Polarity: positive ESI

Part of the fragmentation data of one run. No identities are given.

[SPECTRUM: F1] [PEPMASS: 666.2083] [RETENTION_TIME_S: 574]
# Product m/z, Relative (%)
137.103, 62
166.126, 35
233.172, 36
300.693, 45
340.234, 35
377.276, 38
383.142, 42
387.236, 59
453.283, 42
505.331, 38
563.379, 41
663.448, 46
664.471, 62
666.215, 100
END

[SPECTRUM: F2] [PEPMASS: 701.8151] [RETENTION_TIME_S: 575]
# Product m/z, Relative (%)
195.101, 11
218.115, 11
244.205, 14
349.882, 11
374.253, 15
407.058, 11
505.346, 15
616.438, 14
659.942, 11
682.470, 11
699.450, 16
699.530, 15
700.221, 13
701.812, 100
END

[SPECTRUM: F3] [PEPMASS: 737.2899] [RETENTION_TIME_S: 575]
# Product m/z, Relative (%)
81.030, 11
117.088, 15
176.136, 10
283.160, 9
295.699, 11
457.252, 13
569.383, 100
570.385, 37
571.373, 12
664.361, 13
682.148, 13
698.501, 9
733.482, 14
735.532, 11
END

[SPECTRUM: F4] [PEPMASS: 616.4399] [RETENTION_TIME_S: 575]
# Product m/z, Relative (%)
243.936, 39
245.934, 49
246.923, 33
269.935, 78
274.928, 31
329.959, 30
331.953, 100
351.955, 29
391.973, 26
413.981, 25
475.995, 52
477.986, 25
540.002, 62
558.021, 38
END

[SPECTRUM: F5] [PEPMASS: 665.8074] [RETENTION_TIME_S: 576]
# Product m/z, Relative (%)
115.071, 31
137.056, 33
175.132, 40
239.140, 31
257.109, 32
286.863, 47
329.204, 47
380.244, 91
495.269, 70
497.331, 46
621.406, 33
642.436, 34
662.511, 33
663.478, 100
END

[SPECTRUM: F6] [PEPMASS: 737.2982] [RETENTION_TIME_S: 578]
# Product m/z, Relative (%)
115.075, 14
181.091, 10
342.994, 12
457.258, 17
467.296, 11
491.340, 13
569.380, 100
570.386, 41
571.390, 18
682.130, 11
687.140, 11
733.843, 11
734.031, 12
735.440, 12
END

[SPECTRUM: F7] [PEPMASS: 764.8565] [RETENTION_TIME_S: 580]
# Product m/z, Relative (%)
297.722, 30
313.070, 20
373.234, 22
468.804, 25
591.383, 19
598.030, 21
655.456, 27
679.443, 20
735.897, 20
761.500, 21
761.924, 22
762.016, 21
762.527, 48
764.846, 100
END

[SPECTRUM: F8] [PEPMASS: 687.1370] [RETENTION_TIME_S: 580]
# Product m/z, Relative (%)
137.108, 40
186.126, 31
206.127, 19
215.154, 20
273.187, 19
382.771, 25
456.325, 20
487.325, 27
505.332, 33
589.872, 19
683.537, 30
685.437, 91
685.503, 27
687.132, 100
END

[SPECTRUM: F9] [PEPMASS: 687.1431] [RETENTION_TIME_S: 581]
# Product m/z, Relative (%)
117.094, 15
174.071, 15
186.133, 14
208.923, 15
217.100, 15
337.239, 17
379.923, 15
387.224, 17
583.900, 15
607.389, 13
654.967, 17
667.429, 14
685.432, 46
687.140, 100
END

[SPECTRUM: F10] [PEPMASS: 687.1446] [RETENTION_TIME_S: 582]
# Product m/z, Relative (%)
108.085, 12
115.078, 8
117.090, 13
137.115, 7
175.136, 13
206.144, 9
207.145, 8
305.877, 6
683.536, 7
684.462, 11
685.169, 8
685.442, 24
685.548, 11
687.138, 100
END

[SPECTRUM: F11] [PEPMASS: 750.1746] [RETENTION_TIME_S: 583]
# Product m/z, Relative (%)
117.091, 10
140.972, 10
307.702, 19
358.230, 12
380.273, 10
555.394, 9
621.418, 11
649.648, 10
706.750, 12
709.478, 9
745.847, 10
747.533, 23
748.517, 16
750.174, 100
END

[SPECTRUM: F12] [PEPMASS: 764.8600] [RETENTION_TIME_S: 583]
# Product m/z, Relative (%)
157.124, 14
164.903, 14
198.126, 13
350.267, 13
396.257, 18
438.281, 14
477.573, 14
482.331, 16
562.364, 22
637.428, 18
761.908, 16
762.532, 28
763.198, 36
764.857, 100
END

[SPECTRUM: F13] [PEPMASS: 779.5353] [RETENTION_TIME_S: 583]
# Product m/z, Relative (%)
117.091, 32
135.970, 32
173.080, 29
247.831, 37
256.830, 32
409.261, 31
458.200, 30
583.385, 41
612.437, 40
627.424, 32
670.449, 35
776.216, 31
778.023, 42
779.544, 100
END

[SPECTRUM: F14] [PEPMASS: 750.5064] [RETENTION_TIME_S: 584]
# Product m/z, Relative (%)
115.082, 13
205.082, 11
228.814, 9
260.181, 9
293.184, 22
335.200, 11
435.281, 11
436.011, 11
588.498, 10
698.596, 11
707.472, 11
747.557, 15
748.863, 13
750.505, 100
END

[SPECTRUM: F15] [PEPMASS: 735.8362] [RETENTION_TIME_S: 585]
# Product m/z, Relative (%)
166.132, 10
173.082, 7
185.117, 8
294.880, 8
383.926, 7
389.264, 8
609.922, 9
667.469, 7
687.478, 7
730.915, 9
733.245, 9
733.513, 9
733.969, 11
735.827, 100
END

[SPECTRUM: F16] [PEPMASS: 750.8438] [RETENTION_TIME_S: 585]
# Product m/z, Relative (%)
99.079, 32
157.122, 23
166.129, 27
233.178, 27
313.197, 25
325.209, 25
486.992, 22
552.374, 25
688.510, 26
747.013, 24
747.475, 22
748.149, 29
748.526, 25
750.835, 100
END

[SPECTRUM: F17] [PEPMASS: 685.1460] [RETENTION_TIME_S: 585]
# Product m/z, Relative (%)
117.092, 100
177.120, 61
247.837, 59
325.225, 53
405.168, 43
447.291, 47
547.362, 50
602.655, 46
660.705, 58
679.465, 59
681.457, 92
682.145, 58
682.197, 54
682.491, 68
END

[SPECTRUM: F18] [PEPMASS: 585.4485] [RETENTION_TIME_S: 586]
# Product m/z, Relative (%)
99.081, 3
165.073, 3
194.912, 3
256.265, 3
264.126, 3
303.189, 4
311.125, 3
366.234, 4
417.005, 3
418.865, 3
467.185, 4
493.297, 3
577.891, 3
585.448, 100
END

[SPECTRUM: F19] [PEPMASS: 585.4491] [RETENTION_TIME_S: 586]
# Product m/z, Relative (%)
80.948, 4
81.068, 4
163.025, 5
173.083, 3
175.083, 4
178.108, 8
181.931, 3
197.118, 3
271.114, 4
295.153, 3
482.294, 4
530.267, 3
583.469, 4
585.447, 100
END

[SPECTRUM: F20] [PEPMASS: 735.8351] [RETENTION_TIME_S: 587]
# Product m/z, Relative (%)
117.089, 18
157.104, 12
164.964, 11
173.081, 20
302.191, 12
323.090, 11
347.219, 12
447.293, 17
511.191, 11
637.469, 10
711.154, 11
718.256, 11
720.861, 13
735.828, 100
END

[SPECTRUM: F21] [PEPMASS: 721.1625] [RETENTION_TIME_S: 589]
# Product m/z, Relative (%)
337.910, 10
431.285, 11
485.149, 10
685.693, 11
715.622, 12
717.730, 29
718.034, 12
718.242, 14
718.855, 17
718.970, 11
719.409, 58
719.530, 12
719.570, 15
721.157, 100
END

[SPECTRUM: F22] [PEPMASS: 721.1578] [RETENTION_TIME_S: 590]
# Product m/z, Relative (%)
87.044, 19
307.310, 14
390.750, 16
496.343, 15
673.970, 14
717.492, 22
717.984, 27
718.507, 33
718.819, 23
719.039, 16
719.216, 23
719.403, 71
719.520, 14
721.160, 100
END

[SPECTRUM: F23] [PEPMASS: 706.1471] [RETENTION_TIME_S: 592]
# Product m/z, Relative (%)
124.090, 21
267.190, 24
373.114, 25
390.318, 19
447.306, 29
513.331, 19
541.417, 22
663.933, 18
670.449, 19
686.804, 20
689.246, 19
701.334, 22
702.975, 21
706.153, 100
END

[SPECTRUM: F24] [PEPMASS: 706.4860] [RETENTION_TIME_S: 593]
# Product m/z, Relative (%)
99.082, 17
197.084, 21
271.172, 17
302.213, 51
379.233, 26
386.001, 18
561.370, 18
609.599, 21
629.464, 18
672.387, 17
702.800, 20
703.458, 20
703.707, 18
706.482, 100
END

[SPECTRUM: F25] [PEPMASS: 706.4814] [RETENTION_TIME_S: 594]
# Product m/z, Relative (%)
179.121, 9
195.813, 13
203.052, 9
215.140, 8
267.166, 14
388.835, 9
416.274, 9
570.396, 8
673.744, 11
685.947, 9
694.660, 9
703.487, 8
704.506, 14
706.483, 100
END

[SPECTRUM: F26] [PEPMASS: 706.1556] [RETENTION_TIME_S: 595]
# Product m/z, Relative (%)
117.092, 62
157.100, 16
175.134, 16
203.057, 17
291.232, 14
342.237, 16
505.328, 13
563.377, 20
703.020, 17
703.381, 19
703.447, 14
704.151, 17
704.471, 33
706.153, 100
END

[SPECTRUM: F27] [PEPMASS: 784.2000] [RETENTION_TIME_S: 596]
# Product m/z, Relative (%)
218.879, 16
274.191, 15
364.253, 16
409.267, 22
737.423, 15
743.466, 18
780.535, 16
780.816, 35
781.558, 15
781.711, 20
782.047, 20
782.281, 63
782.543, 68
784.192, 100
END

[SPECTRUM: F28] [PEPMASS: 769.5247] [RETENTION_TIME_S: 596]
# Product m/z, Relative (%)
175.135, 10
209.069, 12
217.112, 10
534.377, 11
719.451, 17
729.233, 12
730.014, 11
733.239, 10
765.500, 15
766.523, 18
767.199, 11
767.551, 24
767.770, 11
769.520, 100
END

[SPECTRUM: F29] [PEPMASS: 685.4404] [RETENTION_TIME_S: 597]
# Product m/z, Relative (%)
143.102, 8
206.109, 8
258.203, 13
289.160, 8
437.276, 9
452.932, 9
522.315, 10
583.982, 10
600.063, 9
602.634, 8
636.888, 8
682.176, 20
682.991, 13
685.434, 100
END

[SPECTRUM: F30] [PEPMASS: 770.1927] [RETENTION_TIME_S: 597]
# Product m/z, Relative (%)
135.100, 17
166.126, 20
231.126, 25
305.877, 18
503.267, 20
540.351, 31
603.406, 19
749.249, 22
753.315, 22
754.887, 18
767.287, 22
767.533, 26
768.592, 18
770.193, 100
END

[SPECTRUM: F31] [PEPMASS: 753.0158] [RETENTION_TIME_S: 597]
# Product m/z, Relative (%)
123.077, 37
166.131, 27
185.040, 32
349.261, 36
380.753, 25
525.357, 30
527.285, 48
559.875, 27
699.982, 27
749.574, 33
750.179, 87
750.505, 100
750.869, 28
753.014, 52
END

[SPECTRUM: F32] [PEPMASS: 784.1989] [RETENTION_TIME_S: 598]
# Product m/z, Relative (%)
233.189, 18
311.193, 24
315.297, 18
382.919, 17
435.254, 17
455.223, 17
779.175, 21
780.551, 43
781.548, 30
782.040, 41
782.291, 94
782.428, 20
782.541, 100
784.193, 69
END

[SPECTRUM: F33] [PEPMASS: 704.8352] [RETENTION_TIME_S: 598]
# Product m/z, Relative (%)
87.047, 60
106.941, 66
121.103, 60
132.982, 60
232.125, 62
298.868, 100
390.318, 76
475.291, 60
554.867, 90
700.491, 70
700.640, 68
701.223, 74
701.475, 88
701.564, 78
END

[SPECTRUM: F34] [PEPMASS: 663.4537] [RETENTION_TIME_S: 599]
# Product m/z, Relative (%)
125.054, 10
327.076, 20
328.089, 12
383.143, 19
439.198, 10
495.267, 54
496.265, 25
551.322, 26
607.383, 36
608.385, 10
656.079, 10
660.446, 11
661.450, 12
663.457, 100
END

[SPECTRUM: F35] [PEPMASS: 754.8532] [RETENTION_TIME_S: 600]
# Product m/z, Relative (%)
174.071, 12
377.274, 19
379.944, 18
424.801, 12
504.180, 12
536.362, 12
629.096, 12
735.492, 16
735.599, 13
752.425, 12
752.906, 12
753.023, 24
753.265, 100
754.851, 69
END

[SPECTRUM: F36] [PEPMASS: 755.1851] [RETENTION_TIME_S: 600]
# Product m/z, Relative (%)
306.211, 10
336.976, 10
380.251, 14
416.772, 13
469.233, 12
489.336, 12
515.873, 11
685.430, 19
752.524, 19
753.005, 32
753.206, 13
753.266, 33
753.521, 64
755.181, 100
END

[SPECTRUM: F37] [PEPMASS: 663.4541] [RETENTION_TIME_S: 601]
# Product m/z, Relative (%)
166.131, 4
327.072, 7
383.143, 24
439.202, 29
441.227, 3
495.267, 41
496.262, 13
497.272, 3
551.331, 30
552.334, 10
607.391, 36
608.390, 6
660.188, 4
663.457, 100
END

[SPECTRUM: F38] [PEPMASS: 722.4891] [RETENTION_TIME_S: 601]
# Product m/z, Relative (%)
327.078, 4
383.140, 3
439.206, 4
495.266, 10
496.270, 4
551.324, 10
607.396, 7
608.392, 3
663.460, 17
664.460, 5
685.435, 100
686.438, 27
719.509, 5
720.821, 20
END

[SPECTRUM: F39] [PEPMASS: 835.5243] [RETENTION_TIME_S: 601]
# Product m/z, Relative (%)
173.078, 100
174.084, 9
225.000, 4
244.172, 5
686.447, 4
687.430, 4
769.482, 4
827.095, 4
832.903, 12
833.226, 17
833.289, 4
833.569, 9
833.729, 4
833.897, 4
END

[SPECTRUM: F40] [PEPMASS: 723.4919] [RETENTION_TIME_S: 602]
# Product m/z, Relative (%)
439.203, 6
495.263, 9
551.329, 9
552.334, 3
607.388, 6
663.453, 14
664.451, 5
685.437, 100
686.441, 31
687.440, 5
720.826, 9
721.156, 11
721.502, 8
721.824, 5
END

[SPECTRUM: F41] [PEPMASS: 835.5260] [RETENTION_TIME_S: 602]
# Product m/z, Relative (%)
137.106, 2
173.079, 100
174.080, 10
465.951, 3
467.306, 2
685.434, 2
736.844, 2
803.572, 2
831.578, 3
832.897, 4
833.246, 11
833.343, 3
833.566, 12
833.912, 4
END

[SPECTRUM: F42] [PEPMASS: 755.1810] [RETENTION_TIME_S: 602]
# Product m/z, Relative (%)
81.030, 8
267.189, 9
563.381, 8
568.364, 15
685.440, 19
686.431, 10
686.465, 15
691.412, 10
752.337, 10
752.813, 19
753.021, 36
753.269, 53
753.522, 53
755.181, 100
END

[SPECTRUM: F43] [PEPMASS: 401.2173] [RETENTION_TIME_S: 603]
# Product m/z, Relative (%)
133.970, 10
149.986, 6
181.094, 7
231.096, 6
245.015, 9
263.055, 6
325.160, 7
344.665, 9
352.676, 18
353.682, 11
354.181, 9
354.674, 10
392.734, 9
399.308, 100
END

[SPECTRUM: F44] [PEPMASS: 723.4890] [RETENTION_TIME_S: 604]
# Product m/z, Relative (%)
439.201, 3
495.266, 5
551.332, 8
607.391, 5
663.455, 37
664.456, 14
665.472, 4
685.435, 100
686.439, 34
687.443, 7
720.822, 24
721.159, 31
721.492, 18
721.828, 16
END

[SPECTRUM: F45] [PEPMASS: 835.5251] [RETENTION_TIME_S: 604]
# Product m/z, Relative (%)
156.095, 4
157.125, 4
173.078, 100
174.087, 4
271.055, 4
292.948, 5
305.190, 4
740.488, 4
818.555, 4
832.875, 10
832.930, 10
833.232, 11
833.554, 11
833.900, 11
END

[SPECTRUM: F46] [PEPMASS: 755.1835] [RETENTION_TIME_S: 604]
# Product m/z, Relative (%)
117.091, 17
231.061, 7
286.858, 7
511.096, 6
551.328, 6
571.431, 7
685.429, 15
750.277, 7
751.508, 9
753.021, 39
753.266, 49
753.416, 8
753.514, 32
755.184, 100
END

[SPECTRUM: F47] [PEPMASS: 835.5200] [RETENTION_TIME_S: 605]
# Product m/z, Relative (%)
99.082, 6
117.093, 5
173.078, 100
174.081, 8
490.840, 4
552.107, 4
666.970, 4
685.440, 5
808.439, 4
832.883, 16
833.088, 5
833.225, 19
833.559, 14
833.893, 6
END

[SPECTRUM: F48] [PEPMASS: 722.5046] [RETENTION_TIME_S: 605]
# Product m/z, Relative (%)
383.139, 6
439.202, 5
495.263, 7
551.336, 4
607.377, 3
607.413, 4
608.397, 4
663.451, 13
664.452, 5
685.436, 100
686.439, 30
719.409, 4
720.838, 3
720.978, 3
END

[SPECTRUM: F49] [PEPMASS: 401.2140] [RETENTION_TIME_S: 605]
# Product m/z, Relative (%)
118.964, 4
148.966, 5
183.022, 6
222.019, 4
254.985, 4
324.654, 4
329.937, 4
344.652, 4
352.680, 38
360.693, 5
366.992, 6
377.995, 5
388.992, 4
399.310, 100
END

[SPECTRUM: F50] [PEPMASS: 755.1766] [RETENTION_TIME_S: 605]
# Product m/z, Relative (%)
157.121, 8
305.864, 7
395.015, 7
532.701, 8
585.382, 9
685.433, 17
706.815, 11
713.943, 8
751.507, 12
751.727, 8
753.010, 35
753.272, 79
753.516, 60
755.185, 100
END

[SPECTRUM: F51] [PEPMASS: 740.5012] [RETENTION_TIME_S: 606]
# Product m/z, Relative (%)
137.105, 7
175.132, 8
234.809, 7
268.940, 8
313.227, 7
363.912, 7
611.897, 7
674.469, 9
737.305, 7
737.961, 9
738.529, 15
738.747, 16
738.822, 8
740.510, 100
END

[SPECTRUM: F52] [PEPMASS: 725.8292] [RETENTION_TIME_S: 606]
# Product m/z, Relative (%)
256.180, 3
264.199, 3
325.155, 4
327.080, 4
439.201, 5
663.444, 9
664.468, 6
685.437, 100
686.441, 38
687.446, 13
706.149, 4
722.490, 4
723.577, 5
725.827, 7
END

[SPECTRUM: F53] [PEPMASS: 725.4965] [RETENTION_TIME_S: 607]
# Product m/z, Relative (%)
267.181, 3
313.712, 3
495.271, 4
551.326, 4
657.007, 4
664.455, 5
685.436, 100
685.514, 4
686.440, 32
687.448, 9
721.842, 5
722.153, 4
722.505, 8
725.495, 12
END

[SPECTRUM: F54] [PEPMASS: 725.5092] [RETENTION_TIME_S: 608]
# Product m/z, Relative (%)
195.150, 6
298.173, 4
362.273, 5
608.395, 6
623.440, 5
663.458, 7
664.466, 9
685.437, 100
686.437, 45
687.444, 10
707.154, 6
721.500, 4
722.527, 9
723.093, 5
END

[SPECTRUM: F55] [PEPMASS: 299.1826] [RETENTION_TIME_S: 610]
# Product m/z, Relative (%)
90.980, 8
135.119, 4
184.887, 4
191.054, 4
230.000, 4
232.107, 4
239.126, 4
253.185, 3
255.193, 5
267.166, 3
283.185, 11
297.103, 3
297.233, 4
299.181, 100
END

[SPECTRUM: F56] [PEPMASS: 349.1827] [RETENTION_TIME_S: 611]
# Product m/z, Relative (%)
112.010, 5
151.100, 6
163.031, 4
173.090, 4
214.999, 4
216.106, 5
226.145, 5
305.945, 5
322.109, 4
332.189, 4
347.124, 4
347.160, 7
347.186, 5
349.184, 100
END

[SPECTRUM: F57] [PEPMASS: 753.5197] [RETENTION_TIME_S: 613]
# Product m/z, Relative (%)
88.074, 15
156.984, 19
162.071, 14
196.069, 15
368.252, 25
646.629, 20
667.444, 15
670.958, 19
738.742, 17
749.835, 18
750.789, 15
751.475, 22
752.017, 18
753.518, 100
END

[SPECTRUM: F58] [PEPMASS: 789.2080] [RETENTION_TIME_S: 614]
# Product m/z, Relative (%)
117.092, 10
175.131, 13
235.137, 9
267.179, 9
561.341, 10
599.395, 10
736.319, 11
775.216, 9
778.520, 10
780.893, 9
784.307, 10
787.063, 9
787.215, 14
789.205, 100
END

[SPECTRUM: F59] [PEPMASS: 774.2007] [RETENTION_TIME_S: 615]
# Product m/z, Relative (%)
90.976, 58
117.097, 54
330.201, 71
377.254, 85
424.263, 54
496.339, 67
507.283, 58
539.367, 56
625.578, 69
663.766, 62
679.192, 100
752.489, 56
770.057, 60
770.646, 62
END

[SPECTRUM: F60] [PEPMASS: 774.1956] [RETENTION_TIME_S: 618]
# Product m/z, Relative (%)
239.102, 12
380.264, 13
447.342, 12
454.809, 12
554.887, 12
563.385, 11
621.430, 14
732.735, 11
770.643, 12
772.028, 14
772.254, 13
772.310, 11
772.537, 21
774.191, 100
END
